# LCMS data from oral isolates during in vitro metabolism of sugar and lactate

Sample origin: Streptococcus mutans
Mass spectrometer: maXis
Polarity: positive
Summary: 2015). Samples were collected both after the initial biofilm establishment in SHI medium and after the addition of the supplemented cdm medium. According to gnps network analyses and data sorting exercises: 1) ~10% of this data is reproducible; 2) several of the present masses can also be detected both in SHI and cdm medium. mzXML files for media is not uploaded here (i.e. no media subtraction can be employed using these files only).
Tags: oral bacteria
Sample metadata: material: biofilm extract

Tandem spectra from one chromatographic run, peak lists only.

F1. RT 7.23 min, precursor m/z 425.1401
MAIN PEAKS [>15%]: 425.1371
OTHER PEAKS [<15%]: 149.1397,228.9391,279.1714,284.9805,291.9366,297.2104,308.3748,311.1208,313.2024,320.1366,341.2035,344.2615,350.0385,357.9315,384.0199,385.2259,403.9913

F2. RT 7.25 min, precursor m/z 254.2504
MAIN PEAKS [>15%]: 134.9598,169.0046,171.0573,212.9482,213.0688,222.9948,230.9610,254.2470
OTHER PEAKS [<15%]: 100.0740,153.0414,154.8910,204.0561,214.1304,215.0429,215.9310,228.1057,228.9602,240.0836

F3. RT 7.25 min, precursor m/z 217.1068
MAIN PEAKS [>15%]: 174.9904,217.1039
OTHER PEAKS [<15%]: 100.9879,131.9298,132.0029,140.9151,165.0029,172.0739,199.8900,203.0566,215.0925

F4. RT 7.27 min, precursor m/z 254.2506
MAIN PEAKS [>15%]: 254.2474
OTHER PEAKS [<15%]: 100.0800,123.0108,123.0792,128.9816,134.9783,138.9376,197.0219,204.1129,206.0338,211.1008,219.0273,222.0626,222.1071,230.0968,239.1440,241.9838,249.9457

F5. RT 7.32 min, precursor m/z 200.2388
MAIN PEAKS [>15%]: 153.9600,158.9636,166.1142,178.9844,200.2388
OTHER PEAKS [<15%]: 101.9482,101.9803,114.9517,122.9534,130.0711,146.9965,151.0048,157.9525,159.0148,161.0642,167.0106,185.0658,191.0535

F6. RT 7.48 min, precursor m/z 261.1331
MAIN PEAKS [>15%]: 201.9549,207.9407,261.1302
OTHER PEAKS [<15%]: 133.0637,140.0046,146.0930,154.0179,167.1109,172.9051,175.0208,179.9575,204.0845,206.1052,208.0584,210.9707,233.1924,259.0893,259.2755

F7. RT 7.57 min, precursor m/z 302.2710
MAIN PEAKS [>15%]: 300.2911,302.2701
OTHER PEAKS [<15%]: 116.0682,139.1136,140.1460,161.0591,177.0089,186.0010,211.8902,224.9337,240.1329,240.9941,242.2528,262.9348,270.1902,283.2831,284.2989,285.1855

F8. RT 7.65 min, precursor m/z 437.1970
MAIN PEAKS [>15%]: 437.1920
OTHER PEAKS [<15%]: 225.8841,234.9312,284.8229,320.9920,327.2189,335.9269,343.8925,363.9738,365.0567,368.9570,395.4648,401.1206,402.9202,406.4393,408.9146,413.4708,433.3305

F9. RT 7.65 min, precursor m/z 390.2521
MAIN PEAKS [>15%]: 373.9711,390.2481
OTHER PEAKS [<15%]: 105.9883,137.0091,146.0547,166.9876,168.8858,186.1342,207.0235,215.1219,230.1609,255.0768,264.8359,267.2608,278.2114,310.9701,322.2054,361.0070

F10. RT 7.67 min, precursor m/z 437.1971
MAIN PEAKS [>15%]: 437.1940
OTHER PEAKS [<15%]: 135.0065,149.0110,172.1132,173.9693,217.0380,250.9285,260.9315,262.9285,275.9355,303.1204,308.1199,312.1187,318.9308,349.9791,419.8077,421.1830,433.9147

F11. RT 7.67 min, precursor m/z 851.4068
MAIN PEAKS [>15%]: 437.1922,438.1949,644.0250
OTHER PEAKS [<15%]: 172.1132,303.1342,386.9114,394.9266,469.8806,495.2393,558.8124,574.8031,619.9888,630.2239,648.8755,649.4181,756.1844,788.0299,792.0463

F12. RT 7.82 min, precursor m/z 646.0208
MAIN PEAKS [>15%]: 644.0090
OTHER PEAKS [<15%]: 115.0498,133.9790,243.0965,337.0985,379.8255,411.9098,412.0835,414.1789,426.3611,445.9317,449.1145,460.0618,482.8720,505.8582,516.0157,540.0506,619.1661

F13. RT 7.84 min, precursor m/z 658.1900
MAIN PEAKS [>15%]: 557.1642,616.1739,617.1783
OTHER PEAKS [<15%]: 48.9281,135.0061,395.8882,406.1863,417.0190,484.1631,504.9009,557.4352,558.1646,559.1707,614.1896,615.1695,615.2033,618.1824,619.1736

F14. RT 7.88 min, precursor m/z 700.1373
MAIN PEAKS [>15%]: 617.1868,627.1178,642.1032,644.0057,654.1201,672.1338,673.1370,676.1257,690.1341,692.1384,700.1332
OTHER PEAKS [<15%]: 439.9717,614.4118,616.1664,642.7509,670.1450,674.1286,691.1846

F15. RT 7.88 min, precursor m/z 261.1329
MAIN PEAKS [>15%]: 195.0131,261.1316
OTHER PEAKS [<15%]: 110.0025,149.0620,152.0804,154.9431,158.9346,166.9053,179.9657,180.0404,203.1410,205.1607,209.9574,222.1814,224.8980,234.9891,259.0639,259.2789

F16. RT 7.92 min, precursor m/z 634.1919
MAIN PEAKS [>15%]: 237.8348,293.9464,295.9664,349.9381,402.0776,442.9991,477.8736,486.9172,531.1570,557.1553,579.1100,591.6484,615.1834,616.0900,616.1718,616.5446,617.1790,620.4794

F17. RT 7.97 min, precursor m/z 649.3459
MAIN PEAKS [>15%]: 487.2897,616.1658,649.3430
OTHER PEAKS [<15%]: 240.9016,248.0177,380.0990,392.3049,400.9412,434.9559,482.4483,491.9453,525.1611,542.1341,543.1448,544.2957,581.9249,618.2013,645.1802

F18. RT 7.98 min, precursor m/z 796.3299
MAIN PEAKS [>15%]: 616.1764,617.1764,618.1812
OTHER PEAKS [<15%]: 173.0413,178.0671,284.1481,367.8301,415.9023,469.9066,545.1364,547.4203,557.1587,558.1526,614.1855,619.1766,639.9387,657.1652,703.1444

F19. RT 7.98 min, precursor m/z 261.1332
MAIN PEAKS [>15%]: 203.1404,261.1303
OTHER PEAKS [<15%]: 100.9960,110.9731,134.0113,146.0955,157.0110,175.9251,181.1530,185.9495,188.0178,194.9352,196.1319,216.9207,218.8625,219.1128,239.1625,254.8687

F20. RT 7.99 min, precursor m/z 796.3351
MAIN PEAKS [>15%]: 616.1758,617.1838
OTHER PEAKS [<15%]: 176.0492,322.9380,370.4415,435.0803,437.1909,557.1586,614.1788,615.1919,618.1794,619.1794,662.9017,672.1229,695.9487,705.9791,715.0628,732.9750

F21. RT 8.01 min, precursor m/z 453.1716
MAIN PEAKS [>15%]: 222.0804,453.1668
OTHER PEAKS [<15%]: 112.0343,172.1131,195.1047,207.9752,246.0095,247.0000,268.1658,269.1676,285.9355,289.0433,300.0385,324.1300,324.3916,358.9865,375.2873,383.8444

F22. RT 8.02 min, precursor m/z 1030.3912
MAIN PEAKS [>15%]: 616.1749,617.1783
OTHER PEAKS [<15%]: 437.1975,438.1888,453.8803,557.1621,614.1793,615.1871,616.5963,617.7606,618.1819,619.1681,619.2405,624.6404,657.1818,684.8001,908.8472,1009.7856

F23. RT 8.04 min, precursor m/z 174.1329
MAIN PEAKS [>15%]: 118.0695,174.1305
OTHER PEAKS [<15%]: 117.9950,119.0741,132.0051,132.0830,148.9720,150.0159,153.0242,158.0851,160.0882,162.9183

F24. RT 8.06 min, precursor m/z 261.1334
MAIN PEAKS [>15%]: 259.1743,261.1308
OTHER PEAKS [<15%]: 96.9375,107.0839,135.0801,152.0583,152.9553,165.0285,166.9618,176.9587,179.9656,202.9688,203.1460,206.8975,211.1038,217.9214,221.0407,259.2890

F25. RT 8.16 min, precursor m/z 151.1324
MAIN PEAKS [>15%]: 134.0972,135.1042,136.1073,151.1301
OTHER PEAKS [<15%]: 94.0630,108.0781,110.0192,117.0695,118.0665,119.0720,120.0809,121.0854,122.0955,132.0007,132.0819,137.1116,148.1110,149.0158

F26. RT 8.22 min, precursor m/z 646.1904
MAIN PEAKS [>15%]: 644.0106
OTHER PEAKS [<15%]: 130.9988,218.1417,237.0436,274.0919,309.9881,327.1000,336.1895,343.1362,412.9001,468.4063,473.4506,492.2939,494.2210,494.8938,572.1566,579.0909,644.1542

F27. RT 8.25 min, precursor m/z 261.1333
MAIN PEAKS [>15%]: 184.9387,259.2805,261.1328
OTHER PEAKS [<15%]: 100.9900,180.9495,181.0351,195.0075,201.9522,211.9867,218.8743,219.9001,220.9313,224.9607,233.0771,237.9607,242.9787,252.0520,259.2497

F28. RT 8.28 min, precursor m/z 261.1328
MAIN PEAKS [>15%]: 261.1299
OTHER PEAKS [<15%]: 123.0814,134.9575,135.1194,160.9834,173.0072,179.9602,204.1471,216.9734,221.1531,227.2199,237.0435,238.1786,240.9324,246.1094,249.0969,259.1631,259.2849

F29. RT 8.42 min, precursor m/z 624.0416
MAIN PEAKS [>15%]: 622.0283
OTHER PEAKS [<15%]: 125.9904,269.9364,331.9530,349.9642,353.9515,393.9695,413.9757,414.9738,415.9714,455.9851,457.9815,475.9902,477.9929,540.0072,541.0016,558.0170,624.0373

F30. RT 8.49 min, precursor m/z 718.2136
MAIN PEAKS [>15%]: 508.1259,572.1723,573.1724,574.1620,599.1746,615.1782,629.1489,630.1929,631.1620,632.1694,633.1775,640.2004,656.1782,658.1864,659.1833,660.1920,674.1778,718.2133

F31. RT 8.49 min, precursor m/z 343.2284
MAIN PEAKS [>15%]: 198.9261,230.0818,230.9793,232.9343,243.9009,253.9704,255.0689,265.1144,305.2446,306.8426,311.9113,318.1245,320.9776,323.0740,325.2131,329.1116,341.2113,341.2514

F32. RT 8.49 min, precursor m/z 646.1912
MAIN PEAKS [>15%]: 644.0082,646.1865
OTHER PEAKS [<15%]: 354.8921,367.8797,374.2434,447.2188,447.2651,455.9817,492.9526,505.0665,514.1370,517.8666,542.1573,596.2416,603.1768,613.2753,631.1581,632.1572

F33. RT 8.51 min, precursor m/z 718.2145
MAIN PEAKS [>15%]: 603.1671,617.1497,631.1608,632.1714,633.1721,658.1886,659.1852,660.1932,718.2106
OTHER PEAKS [<15%]: 491.7332,540.1525,558.1697,559.1485,599.1777,600.1786,615.1677,626.1833,630.1761

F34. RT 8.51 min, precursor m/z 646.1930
MAIN PEAKS [>15%]: 644.0101
OTHER PEAKS [<15%]: 335.1721,337.2813,384.8979,403.1877,448.2378,477.1863,496.1297,517.1511,544.1492,545.8659,566.2228,603.1735,604.1659,626.0588,629.1600,631.1591,639.1633

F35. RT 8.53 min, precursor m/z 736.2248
MAIN PEAKS [>15%]: 215.0955,631.1598,632.1685,633.1733,644.0073,644.9984,658.1852,659.1913,718.2076,719.2079,720.2034,736.2155
OTHER PEAKS [<15%]: 509.1357,542.1434,657.1873,660.1886,660.2006,717.2226

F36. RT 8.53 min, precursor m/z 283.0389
MAIN PEAKS [>15%]: 117.0580,250.0530,283.0366
OTHER PEAKS [<15%]: 118.0612,136.0278,143.1041,148.0222,149.0255,151.1492,167.9843,172.1236,211.9432,215.1335,216.9529,228.9783,242.1201,265.2444,267.1758

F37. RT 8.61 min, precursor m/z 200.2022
MAIN PEAKS [>15%]: 177.0865,200.1996
OTHER PEAKS [<15%]: 91.0571,115.9546,116.9317,116.9705,118.0319,122.9491,129.0653,138.0500,140.9588,150.9510,156.1768,160.9910,165.0801,171.8078,176.9799,184.9847

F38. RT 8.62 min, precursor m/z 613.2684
MAIN PEAKS [>15%]: 498.1474,555.1705,557.1604,558.1624
OTHER PEAKS [<15%]: 146.0667,148.0190,148.9235,302.1786,409.8567,467.3603,487.0007,499.1673,499.5357,516.4998,566.0573,598.1578,611.2734,613.2756

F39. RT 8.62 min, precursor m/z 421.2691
MAIN PEAKS [>15%]: 391.0695,421.2664
OTHER PEAKS [<15%]: 149.0984,154.0872,155.0843,156.0698,166.9890,167.9920,226.1203,233.0497,314.0378,352.0671,363.1541,378.0104,380.6578,390.0856,400.4909,419.2329

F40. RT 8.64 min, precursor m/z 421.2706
MAIN PEAKS [>15%]: 350.2317,421.2672
OTHER PEAKS [<15%]: 196.9800,206.9976,242.0736,279.2013,287.0572,312.9876,326.9487,332.2346,333.4037,363.1577,370.0738,376.1437,389.9235,391.0789,392.0746,409.0793

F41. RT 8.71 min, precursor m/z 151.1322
MAIN PEAKS [>15%]: 134.0969,135.1049,136.1063
OTHER PEAKS [<15%]: 91.0571,94.0688,96.0831,102.0266,103.0564,106.0647,107.0710,119.0763,120.0816,122.0965,133.0064,133.9353,135.1495,148.1174,151.1312

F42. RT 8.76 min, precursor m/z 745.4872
MAIN PEAKS [>15%]: 462.8579,548.0070,549.3309,743.4645,745.4821
OTHER PEAKS [<15%]: 135.0012,217.9948,365.2163,399.9375,415.9306,517.2236,550.8946,565.2336,573.3010,604.1448,680.0537,699.8498,705.0453

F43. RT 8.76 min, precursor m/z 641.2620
MAIN PEAKS [>15%]: 135.0038,240.1361,316.1440,321.2308,339.2030,344.1790,386.1882,387.1982,392.0132,405.3285,430.1752,431.1911,512.9295,581.4112,585.0687,605.0697,608.0203,641.2581

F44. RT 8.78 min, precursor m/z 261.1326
MAIN PEAKS [>15%]: 259.2817,261.1306
OTHER PEAKS [<15%]: 111.0444,131.0034,134.9367,175.0762,175.9146,176.9826,204.1557,208.9206,222.1843,230.9127,231.9057,237.1325,237.9944,250.9852,257.0082,259.0959

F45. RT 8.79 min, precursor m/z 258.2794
MAIN PEAKS [>15%]: 142.9613,154.9357,160.9279,162.9819,168.9814,175.0288,180.9200,181.1557,193.9584,200.9212,203.1928,215.1380,217.1582,232.9312,255.1252,256.2750,256.3004,258.2780

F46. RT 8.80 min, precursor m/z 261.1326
MAIN PEAKS [>15%]: 259.2904,261.1292
OTHER PEAKS [<15%]: 172.1158,197.0778,199.0468,203.1433,217.1640,220.0742,222.1813,233.1469,236.8996,244.0594

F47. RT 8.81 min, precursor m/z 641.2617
MAIN PEAKS [>15%]: 147.0014,168.0797,172.0740,236.1650,270.9792,341.1410,344.1788,387.1971,405.2003,412.1561,412.7910,428.1919,430.1787,488.3894,507.3455,557.4347,568.7355,641.2574

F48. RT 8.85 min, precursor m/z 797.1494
MAIN PEAKS [>15%]: 436.8589,455.0898,511.5546,511.8967,531.1404,573.1725,589.1500,590.1564,615.1552,617.1483,618.1531,619.1528,630.1763,632.1862,734.4576,735.9037,780.4059
OTHER PEAKS [<15%]: 207.9839

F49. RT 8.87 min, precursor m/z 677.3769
MAIN PEAKS [>15%]: 515.3187,677.3724
OTHER PEAKS [<15%]: 135.0131,147.0980,148.0190,274.2719,354.0678,361.0788,365.1099,487.1150,509.8726,516.3217,533.2003,550.2224,581.4977,582.0114,660.9307,675.2101

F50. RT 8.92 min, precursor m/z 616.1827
MAIN PEAKS [>15%]: 557.1639,558.1675,614.1865,616.1768
OTHER PEAKS [<15%]: 293.1758,330.1630,430.9267,498.1433,498.2422,515.1619,539.1587,543.1448,543.3721,557.8155,560.1964,569.2009,574.5693,609.5721

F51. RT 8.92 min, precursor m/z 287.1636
MAIN PEAKS [>15%]: 167.0724,242.9694,287.1603
OTHER PEAKS [<15%]: 130.8873,133.0982,135.0801,149.1349,157.0659,172.0845,176.0043,202.9574,207.9666,213.1627,214.9817,231.1094,235.9663,248.0177,285.2843

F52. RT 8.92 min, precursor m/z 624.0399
MAIN PEAKS [>15%]: 622.0293
OTHER PEAKS [<15%]: 245.9337,269.9379,289.9442,310.9956,329.9612,331.9541,344.0213,349.9582,351.9570,393.9684,413.9756,415.9710,455.9866,475.9973,477.9911,540.0041,558.0167

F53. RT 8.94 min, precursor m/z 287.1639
MAIN PEAKS [>15%]: 287.1620
OTHER PEAKS [<15%]: 130.9328,133.0959,157.0984,161.1274,165.9861,173.1172,181.0968,181.9548,215.1948,227.0790,229.2043,232.9586,233.0832,244.1217,271.2021,285.2730,285.2956

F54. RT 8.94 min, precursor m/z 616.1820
MAIN PEAKS [>15%]: 498.1583,557.1649,558.1689,559.1716,616.1765
OTHER PEAKS [<15%]: 166.9824,190.9546,318.2452,348.2909,463.8947,490.9438,496.3250,523.0834,526.1512,566.9763,570.4789,614.0862,614.1805

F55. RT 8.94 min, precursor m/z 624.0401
MAIN PEAKS [>15%]: 622.0292
OTHER PEAKS [<15%]: 269.9361,289.9388,292.9253,331.9514,351.9587,353.9516,393.9686,411.9776,413.9763,415.9710,455.9882,457.9851,475.9923,477.9865,540.0062,558.0147,624.0311

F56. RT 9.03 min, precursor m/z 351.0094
MAIN PEAKS [>15%]: 95.0869,105.0663,134.9992,158.0952,200.9664,213.9413,226.1773,259.9199,266.0323,276.8951,301.1348,313.1991,315.0403,326.7690,339.7018,341.7332,348.3318,349.1875

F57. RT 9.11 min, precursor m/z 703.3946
MAIN PEAKS [>15%]: 541.3445,620.0132,644.0115,645.0107,703.3869
OTHER PEAKS [<15%]: 286.3192,294.0555,321.0131,352.0595,374.2240,397.2355,449.8867,490.8641,506.1850,542.3362,554.0004,572.1672,664.1472

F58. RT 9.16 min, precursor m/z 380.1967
MAIN PEAKS [>15%]: 268.1138,282.1206,294.1751,380.1935
OTHER PEAKS [<15%]: 171.0756,180.0841,187.1048,194.9297,201.0708,205.1068,236.0764,241.0684,248.0773,264.1141,265.1242,272.1370,285.1722,359.0056

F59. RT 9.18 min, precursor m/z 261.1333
MAIN PEAKS [>15%]: 261.1310
OTHER PEAKS [<15%]: 97.9906,189.0151,200.9240,203.1399,204.1443,215.0517,218.9302,221.1147,222.1754,222.9325,232.2544,240.9077,241.2383,258.7116,259.1118,259.2497,259.2858

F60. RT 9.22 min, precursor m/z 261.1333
MAIN PEAKS [>15%]: 261.1314
OTHER PEAKS [<15%]: 123.1146,133.0615,148.0069,180.9441,183.1190,194.9602,196.0120,197.8889,216.9852,217.0760,220.8129,221.1591,222.1724,241.2260,243.9164,245.1862,259.2400

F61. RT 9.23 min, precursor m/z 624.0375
MAIN PEAKS [>15%]: 622.0289
OTHER PEAKS [<15%]: 125.9905,289.9418,329.9554,331.9546,351.9561,353.9552,393.9713,413.9736,415.9733,455.9851,475.9961,477.9908,478.9894,540.0054,541.0082,558.0132,624.0300

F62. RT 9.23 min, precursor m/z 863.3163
MAIN PEAKS [>15%]: 242.2825,243.2854,540.0089,622.0293,623.0329
OTHER PEAKS [<15%]: 185.1146,226.9500,228.2320,231.0186,244.2958,246.0939,445.8184,493.9468,513.0274,517.9526,678.9902,775.3269,837.1105

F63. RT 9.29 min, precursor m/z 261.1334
MAIN PEAKS [>15%]: 151.0348,154.9409,221.1532,261.1316
OTHER PEAKS [<15%]: 118.9222,124.0172,131.0877,135.0131,150.0244,175.9885,179.9630,195.9926,207.0933,231.2536,236.9395,240.1269,250.9632,259.2914

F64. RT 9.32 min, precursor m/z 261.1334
MAIN PEAKS [>15%]: 151.0327,207.0954,259.2485,261.1316
OTHER PEAKS [<15%]: 118.9157,149.0134,167.0107,197.9757,203.1361,208.0987,220.0920,221.0141,230.9460,237.9853,238.9534,240.1392,241.2376,259.2822

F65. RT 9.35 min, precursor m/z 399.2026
MAIN PEAKS [>15%]: 399.1986
OTHER PEAKS [<15%]: 113.9659,115.9682,196.1124,204.0476,290.9549,321.2879,332.9388,348.9932,352.9565,357.9957,360.0070,361.3094,367.7270,369.0219,381.3221,384.2580,397.2913

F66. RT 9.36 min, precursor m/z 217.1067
MAIN PEAKS [>15%]: 217.1039
OTHER PEAKS [<15%]: 97.1002,122.0196,128.9478,131.9367,131.9984,135.0038,158.9245,164.1145,174.9892,177.0064,193.0048,209.9660,215.1393

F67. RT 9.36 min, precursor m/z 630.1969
MAIN PEAKS [>15%]: 557.1633,571.1708,572.1866,630.1943
OTHER PEAKS [<15%]: 148.0577,250.9568,287.1213,300.1650,333.9672,345.9215,454.9368,498.1462,509.4006,510.1555,557.7590,558.1586,564.8173,568.7972

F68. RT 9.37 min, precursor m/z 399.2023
MAIN PEAKS [>15%]: 172.1132,399.1972
OTHER PEAKS [<15%]: 166.9864,181.0887,200.0336,204.9583,242.9942,255.0657,281.2536,282.2390,284.9705,331.0423,343.2026,353.3267,358.9301,379.3000,382.4071,391.0799

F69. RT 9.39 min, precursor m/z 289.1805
MAIN PEAKS [>15%]: 289.1770
OTHER PEAKS [<15%]: 95.0480,111.1199,143.0327,145.1013,146.9024,155.0843,155.8759,171.0755,177.0434,178.8886,220.9473,233.1165,243.0158,250.9126,262.1222,269.1934,285.1082

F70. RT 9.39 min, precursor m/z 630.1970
MAIN PEAKS [>15%]: 221.0851,327.2511,352.3285,360.0620,365.1342,403.1397,484.1254,494.1546,498.1496,524.8325,557.1669,558.1702,571.1804,572.1835,587.0970,588.0859,600.9401,615.1320

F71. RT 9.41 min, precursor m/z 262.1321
MAIN PEAKS [>15%]: 116.0528,172.1148,262.1287
OTHER PEAKS [<15%]: 147.9560,148.9648,149.0959,151.0366,169.9373,173.1167,174.1141,183.0058,204.0788,207.1351,209.9718,216.1153,220.9460,228.9632,247.9612

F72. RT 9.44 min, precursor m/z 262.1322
MAIN PEAKS [>15%]: 172.1145,262.1296
OTHER PEAKS [<15%]: 116.0544,117.0515,118.0484,119.0524,140.9151,162.9709,163.9921,173.1190,174.1144,175.1157,182.9682,188.9194,193.0033,193.0282,203.1433,222.1754

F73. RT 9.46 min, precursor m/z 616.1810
MAIN PEAKS [>15%]: 343.2207,557.1646,557.2147,558.1669,616.1760
OTHER PEAKS [<15%]: 249.1317,294.2298,329.2273,341.2111,346.8662,348.1759,401.9980,498.1580,499.1577,529.8602,540.0170,543.0569,555.1866

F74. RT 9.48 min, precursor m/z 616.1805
MAIN PEAKS [>15%]: 557.1605,558.1626,560.1653,614.1850,616.1789
OTHER PEAKS [<15%]: 241.1828,275.0768,345.0894,346.1031,351.2947,393.9623,469.4150,498.1513,534.1658,540.0027,555.1624,569.2486,603.1623
